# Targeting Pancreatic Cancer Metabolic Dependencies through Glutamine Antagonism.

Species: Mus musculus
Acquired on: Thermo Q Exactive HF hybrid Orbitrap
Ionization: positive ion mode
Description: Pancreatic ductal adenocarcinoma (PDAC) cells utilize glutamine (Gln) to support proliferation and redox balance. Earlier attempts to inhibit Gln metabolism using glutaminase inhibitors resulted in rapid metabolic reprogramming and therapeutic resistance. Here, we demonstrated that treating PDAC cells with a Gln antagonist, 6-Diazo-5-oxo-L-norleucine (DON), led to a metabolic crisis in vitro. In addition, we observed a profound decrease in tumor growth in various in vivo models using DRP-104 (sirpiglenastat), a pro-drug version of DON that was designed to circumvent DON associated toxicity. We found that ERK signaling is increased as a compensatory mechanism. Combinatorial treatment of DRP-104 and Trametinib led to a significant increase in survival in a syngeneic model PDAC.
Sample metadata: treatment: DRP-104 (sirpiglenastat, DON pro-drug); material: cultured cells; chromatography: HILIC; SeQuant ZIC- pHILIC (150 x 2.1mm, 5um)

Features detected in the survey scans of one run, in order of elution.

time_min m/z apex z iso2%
0.14 121.8742 1.2e5 - -
0.14 121.8520 1.2e5 - -
0.14 77.9969 7.4e4 - -
0.14 77.9741 7.2e4 - -
0.14 487.4139 7.0e4 - -
0.14 77.9850 6.1e4 - -
0.14 77.9734 5.9e4 - -
0.14 77.9962 5.8e4 - -
0.14 78.0081 5.6e4 - -
0.14 77.9628 4.6e4 - -
0.14 121.8075 4.0e4 - -
0.14 121.8963 3.3e4 - -
0.14 77.9855 3.2e4 - -
0.16 121.8295 5.0e4 - -
0.16 122.0846 3.8e4 - -
0.16 184.1119 3.7e4 - -
0.16 165.1122 3.4e4 - -
0.25 151.0963 2.4e5 - -
0.27 170.0963 1.6e5 1 -
0.27 102.0552 6.0e4 - -
0.27 136.0216 4.2e4 - -
0.31 107.0705 5.8e4 - -
0.34 217.1066 7.8e4 - -
0.34 212.1505 3.2e4 - -
0.36 187.1227 4.2e4 - -
0.38 121.8512 3.3e4 - -
0.38 124.0393 3.2e4 - -
0.45 212.0401 3.3e4 - -
0.49 212.1504 5.0e4 - -
0.49 121.8516 3.4e4 - -
0.65 121.8526 3.2e4 - -
0.69 103.9557 7.5e4 - -
0.78 212.0382 4.9e4 - -
0.87 214.1795 3.2e4 - -
0.87 121.8728 3.2e4 - -
0.89 166.9748 5.2e4 - -
0.91 212.1504 5.4e4 - -
0.93 103.9557 7.8e4 - -
0.93 193.0946 6.6e4 - -
0.93 252.0480 4.1e4 - -
0.93 121.8482 3.4e4 - -
0.93 121.8704 3.2e4 - -
1.07 140.0817 1.1e5 - -
1.07 110.0715 8.1e4 - -
1.07 101.0712 8.1e4 - -
1.07 97.0764 6.2e4 - -
1.07 138.0661 3.9e4 - -
1.07 87.0558 3.3e4 - -
1.07 128.0817 3.2e4 - -
1.13 139.0500 3.5e4 - -
1.16 103.9557 8.4e4 - -
1.23 145.9853 1.7e5 - -
1.27 206.0245 1.5e5 - -
1.27 103.9557 9.0e4 - -
1.29 237.9105 6.1e4 - -
1.38 212.0383 4.4e4 - -
1.38 252.0480 3.8e4 - -
1.43 103.9557 8.8e4 - -
1.46 212.1514 4.2e4 - -
1.55 91.0295 5.3e4 - -
1.62 447.1586 3.3e4 - -
1.64 173.1647 4.5e4 - -
1.69 98.0716 3.6e4 - -
1.69 121.8504 3.4e4 - -
1.78 121.8532 3.2e4 - -
1.80 212.0335 8.3e4 - -
1.80 252.0482 3.9e4 - -
1.82 405.1979 9.3e4 - -
1.82 105.9538 4.0e4 - -
1.82 121.8516 3.4e4 - -
1.85 121.8280 3.1e4 - -
1.89 251.0536 4.6e4 - -
1.91 212.1516 4.4e4 - -
1.91 461.1366 4.1e4 - -
1.96 236.0723 1.5e5 - -
1.96 339.6196 3.8e4 - -
1.96 252.0481 3.5e4 - -
1.98 446.1665 5.8e4 - -
2.09 103.9556 9.1e4 - -
2.09 81.0453 6.6e4 - -
2.11 423.1810 2.2e5 1 -
2.11 532.4372 5.3e4 - -
2.14 212.1501 8.7e4 - -
2.16 169.0719 4.0e4 - -
2.16 228.1223 3.9e4 - -
2.18 605.5497 1.5e5 - -
2.18 337.2727 1.2e5 - -
2.18 313.1747 1.0e5 - -
2.18 121.8291 9.5e4 - -
2.18 212.0384 7.8e4 - -
2.18 655.5641 6.9e4 - -
2.18 231.1336 5.9e4 - -
2.18 212.1522 5.3e4 - -
2.20 880.5876 2.6e5 1 18
2.20 311.2571 2.5e5 1 -
2.20 313.2729 2.4e5 - -
2.20 902.5726 2.1e5 1 -
2.20 599.5012 2.0e5 1 -
2.20 887.5620 1.7e5 1 -
2.20 631.5645 1.6e5 1 -
2.20 121.8519 1.3e5 - -
2.20 838.5564 1.3e5 1 -
2.20 365.3033 1.1e5 - -
2.20 878.5723 1.1e5 1 -
2.20 367.3196 1.1e5 - -
2.20 611.5390 9.1e4 - -
2.20 863.5616 8.9e4 1 -
2.20 885.5458 8.6e4 - -
2.20 653.5480 8.5e4 1 -
2.20 889.5759 8.3e4 1 -
2.20 812.5421 8.1e4 1 -
2.20 876.5570 7.9e4 - -
2.20 775.5450 7.8e4 - -
2.20 930.6021 7.4e4 - -
2.20 816.5717 6.7e4 1 -
2.20 387.2884 6.7e4 - -
2.20 836.5396 5.6e4 - -
2.20 549.4860 4.5e4 - -
2.20 871.5672 4.2e4 - -
2.20 195.1225 3.2e4 - -
2.23 538.5177 2.5e5 1 -
2.23 906.6036 2.5e5 1 28
2.23 520.5073 1.4e5 - -
2.23 575.5010 1.4e5 1 -
2.23 518.4919 1.0e5 - -
2.23 646.6118 1.0e5 1 -
2.23 814.5574 9.7e4 1 -
2.23 648.6277 9.4e4 - -
2.23 802.6284 8.0e4 - -
2.23 363.2880 7.7e4 - -
2.23 734.4944 7.5e4 - -
2.23 285.2416 7.2e4 - -
2.23 615.5322 6.4e4 - -
2.23 700.5704 6.3e4 - -
2.23 651.5327 5.9e4 - -
2.23 854.5716 4.5e4 - -
2.23 380.1727 3.7e4 - -
2.25 705.5892 2.2e5 - -
2.25 785.6497 2.1e5 - -
2.25 77.9825 1.2e5 - -
2.25 817.6484 1.2e5 - -
2.25 734.6002 1.1e5 - -
2.25 606.5526 7.0e4 - -
2.25 121.8611 5.6e4 - -
2.25 799.6655 4.9e4 - -
2.25 487.2319 4.4e4 - -
2.29 71.0860 1.9e5 - -
2.29 121.8688 1.4e5 - -
2.29 885.3642 8.9e4 - -
2.29 717.5241 6.8e4 - -
2.29 241.1540 5.2e4 - -
2.32 420.3308 2.5e5 - -
2.32 355.0691 2.5e5 - -
2.32 629.1937 2.2e5 - -
2.32 802.6647 1.5e5 - -
2.32 748.5784 1.5e5 1 -
2.32 654.3291 1.5e5 - -
2.32 801.6176 1.4e5 - -
2.32 78.0058 1.3e5 - -
2.32 487.2956 1.3e5 - -
2.32 445.1185 1.3e5 - -
2.32 630.1894 1.1e5 - -
2.32 706.5717 1.1e5 - -
2.32 121.8583 1.1e5 - -
2.32 902.3909 1.1e5 - -
2.32 389.2679 1.0e5 - -
2.32 77.9881 9.0e4 - -
2.32 886.3700 8.5e4 - -
2.32 804.5531 7.0e4 - -
2.32 419.3144 7.0e4 - -
2.36 820.6188 2.6e5 1 -
2.36 820.6406 2.4e5 - -
2.36 818.6031 2.4e5 1 -
2.36 223.0633 2.3e5 - -
2.36 838.6292 2.3e5 1 -
2.36 554.1739 1.9e5 - -
2.36 536.5026 1.7e5 1 -
2.36 261.1480 1.6e5 - -
2.36 344.0752 1.5e5 - -
2.36 463.3768 1.5e5 - -
2.36 403.2800 1.4e5 - -
2.36 840.6443 1.2e5 1 -
2.36 714.5410 1.0e5 - -
2.36 793.6128 1.0e5 - -
2.36 447.3457 9.2e4 - -
2.36 346.0705 8.8e4 - -
2.36 469.1131 8.8e4 - -
2.36 134.0599 8.6e4 - -
2.36 248.0583 7.6e4 - -
2.36 409.1827 7.5e4 - -
2.36 860.6135 7.0e4 - -
2.36 731.6047 7.0e4 - -
2.36 804.6083 6.9e4 - -
2.36 78.0015 6.1e4 - -
2.36 583.5286 4.8e4 - -
2.36 785.6203 4.7e4 - -
2.39 754.5368 2.6e5 1 -
2.39 733.5912 2.4e5 - -
2.39 822.6329 2.3e5 1 -
2.39 310.0411 2.3e5 - -
2.39 429.3714 1.8e5 - -
2.39 850.2497 1.6e5 1 51
2.39 467.1177 1.5e5 - -
2.39 728.5563 1.5e5 1 -
2.39 297.0818 1.3e5 - -
2.39 756.5880 1.2e5 - -
2.39 407.2785 1.2e5 - -
2.39 798.5977 1.2e5 - -
2.39 843.6638 1.1e5 - -
2.39 727.5442 1.1e5 - -
2.39 322.0769 1.0e5 - -
2.39 774.5622 8.8e4 - -
2.39 800.5778 8.5e4 - -
2.39 688.5248 8.1e4 - -
2.39 612.5543 8.1e4 - -
2.39 403.2315 7.9e4 - -
2.39 749.5300 7.7e4 - -
2.39 77.9489 7.5e4 - -
2.39 924.2678 7.0e4 - -
2.39 646.5953 6.6e4 - -
2.39 802.5936 6.3e4 - -
2.39 415.3404 4.8e4 - -
2.43 800.6143 2.6e5 - -
2.43 768.5529 2.5e5 - -
2.43 77.9949 2.4e5 - -
2.43 439.3379 2.4e5 1 -
2.43 720.5511 2.3e5 1 -
2.43 702.5046 2.1e5 1 -
2.43 487.3994 2.0e5 - -
2.43 794.6254 2.0e5 1 -
2.43 676.4895 2.0e5 1 -
2.43 801.6530 1.9e5 - -
2.43 675.5414 1.7e5 1 -
2.43 334.3096 1.6e5 - -
2.43 78.0050 1.5e5 - -
2.43 121.8926 1.3e5 - -
2.43 740.5209 1.1e5 1 -
2.43 791.6237 1.0e5 - -
2.43 77.9702 9.4e4 - -
2.43 311.3129 8.9e4 - -
2.43 367.3351 8.6e4 - -
2.43 521.5110 8.5e4 - -
2.43 776.5778 8.4e4 - -
2.43 395.3551 8.0e4 - -
2.43 468.3883 7.4e4 - -
2.43 93.7275 7.1e4 - -
2.43 116.0529 7.0e4 - -
2.43 77.9999 6.9e4 - -
2.43 384.2199 6.0e4 - -
2.43 121.8786 4.6e4 - -
2.46 766.5362 2.1e5 1 -
2.46 77.9827 1.9e5 - -
2.46 410.3736 1.8e5 - -
2.46 350.3255 1.8e5 - -
2.46 766.5942 1.6e5 1 -
2.46 754.5718 1.6e5 1 -
2.46 716.5224 1.6e5 - -
2.46 321.3144 1.3e5 - -
2.46 692.5217 1.3e5 1 -
2.46 740.5569 1.3e5 1 -
2.46 441.3537 1.3e5 - -
2.46 689.5570 1.2e5 - -
2.46 728.5208 1.2e5 - -
2.46 664.5259 1.2e5 - -
2.46 438.3778 1.2e5 - -
2.46 366.3724 1.1e5 - -
2.46 77.9599 1.1e5 - -
2.46 742.5368 1.1e5 - -
2.46 388.3412 1.0e5 - -
2.46 482.4039 1.0e5 - -
2.46 379.3194 9.9e4 - -
2.46 690.5048 9.8e4 - -
2.46 476.1054 9.6e4 - -
2.46 77.9907 9.5e4 - -
2.46 803.6694 9.4e4 - -
2.46 798.5633 9.3e4 - -
2.46 381.2989 9.3e4 - -
2.46 452.3937 9.0e4 - -
2.46 368.3876 8.7e4 - -
2.46 778.5354 8.6e4 - -
2.46 121.8210 8.0e4 - -
2.46 422.3254 6.6e4 - -
2.46 121.8655 6.0e4 - -
2.46 244.1904 5.7e4 - -
2.46 435.3671 5.6e4 - -
2.46 216.6196 4.7e4 - -
2.50 432.3671 2.4e5 1 -
2.50 730.5712 2.3e5 1 -
2.50 360.3460 2.1e5 - -
2.50 792.6098 1.7e5 - -
2.50 821.6441 1.3e5 - -
2.50 354.3355 1.3e5 - -
2.50 748.5254 1.3e5 - -
2.50 824.6504 1.3e5 - -
2.50 140.0105 1.2e5 - -
2.50 326.3046 1.1e5 - -
2.50 780.5877 1.0e5 - -
2.50 424.3620 9.9e4 - -
2.50 278.2471 9.6e4 - -
2.50 782.6041 9.5e4 - -
2.50 815.6936 9.1e4 - -
2.50 826.6637 7.4e4 - -
2.50 925.2679 7.0e4 - -
2.50 121.7822 6.6e4 - -
2.50 77.9906 6.3e4 - -
2.50 799.6025 6.2e4 - -
2.50 738.5402 6.0e4 - -
2.50 78.0286 4.8e4 - -
2.52 361.3301 2.6e5 - -
2.52 405.3563 2.1e5 - -
2.52 465.3776 1.1e5 - -
2.52 275.2575 7.1e4 - -
2.52 121.8322 6.3e4 - -
2.56 394.3517 2.3e5 - -
2.56 77.9834 2.1e5 - -
2.56 353.3039 1.9e5 - -
2.56 726.5414 1.8e5 - -
2.56 379.2831 1.7e5 - -
2.56 333.2991 1.5e5 - -
2.56 78.0062 1.5e5 - -
2.56 383.3299 1.4e5 - -
2.56 769.5564 1.4e5 - -
2.56 842.6609 1.4e5 - -
2.56 378.3568 1.2e5 - -
2.56 440.3567 1.2e5 - -
2.56 77.9610 1.2e5 - -
2.56 167.0912 1.2e5 - -
2.56 373.3303 1.1e5 - -
2.56 265.2522 1.1e5 - -
2.56 280.2627 1.0e5 - -
2.56 396.3098 1.0e5 - -
2.56 700.5251 9.0e4 - -
2.56 77.9976 8.1e4 - -
2.59 317.3042 2.6e5 - -
2.59 422.3826 1.8e5 - -
2.59 299.2571 1.6e5 - -
2.59 340.3568 9.9e4 - -
2.59 578.4166 9.4e4 - -
2.59 323.1239 8.3e4 - -
2.59 638.5701 8.2e4 - -
2.63 77.9727 2.5e5 - -
2.63 294.2057 2.1e5 - -
2.63 77.9842 1.6e5 - -
2.63 336.3101 1.0e5 - -
2.63 121.8593 8.4e4 - -
2.63 363.2884 7.4e4 - -
2.63 174.1275 7.1e4 - -
2.65 352.3048 2.3e5 - -
2.65 377.3251 2.1e5 - -
2.65 282.2783 1.9e5 - -
2.65 272.2003 1.8e5 - -
2.65 341.3041 1.7e5 - -
2.65 396.3311 1.7e5 - -
2.65 307.1894 1.6e5 - -
2.65 308.2787 1.6e5 - -
2.65 303.2310 1.6e5 - -
2.65 295.2259 1.5e5 - -
2.65 279.2311 1.3e5 - -
2.65 392.2533 1.2e5 - -
2.65 357.2990 1.1e5 - -
2.65 305.2466 1.1e5 - -
2.65 387.1921 1.0e5 - -
2.65 289.2730 9.6e4 - -
2.65 271.2262 9.1e4 - -
2.65 281.2469 9.0e4 - -
2.65 249.1844 8.8e4 - -
2.65 315.2886 8.8e4 - -
2.65 77.9747 7.9e4 - -
2.69 77.9831 2.1e5 - -
2.69 263.2000 2.1e5 - -
2.69 335.2782 2.1e5 - -
2.69 442.3360 1.9e5 - -
2.69 221.1168 1.8e5 - -
2.69 224.0993 1.5e5 - -
2.69 599.3172 1.3e5 - -
2.69 500.3776 1.1e5 - -
2.69 121.8049 1.0e5 - -
2.69 319.2833 1.0e5 - -
2.69 361.2938 1.0e5 - -
2.69 277.2155 9.4e4 - -
2.69 263.2364 9.3e4 - -
2.69 262.1433 7.7e4 - -
2.69 776.6054 7.2e4 - -
2.69 253.2155 6.2e4 - -
2.72 77.9715 2.3e5 - -
2.72 291.2522 2.1e5 - -
2.72 247.2263 2.0e5 - -
2.72 511.3936 1.6e5 - -
2.72 552.4008 1.2e5 - -
2.72 297.2417 1.0e5 - -
2.72 331.0013 8.9e4 - -
2.75 239.1272 2.1e5 - -
2.75 601.3328 1.8e5 1 -
2.75 367.2680 1.7e5 - -
2.75 277.1793 1.6e5 - -
2.75 311.1844 1.6e5 - -
2.75 581.3061 1.5e5 - -
2.75 121.8545 1.1e5 - -
2.75 261.2419 1.1e5 - -
2.75 436.3538 9.9e4 - -
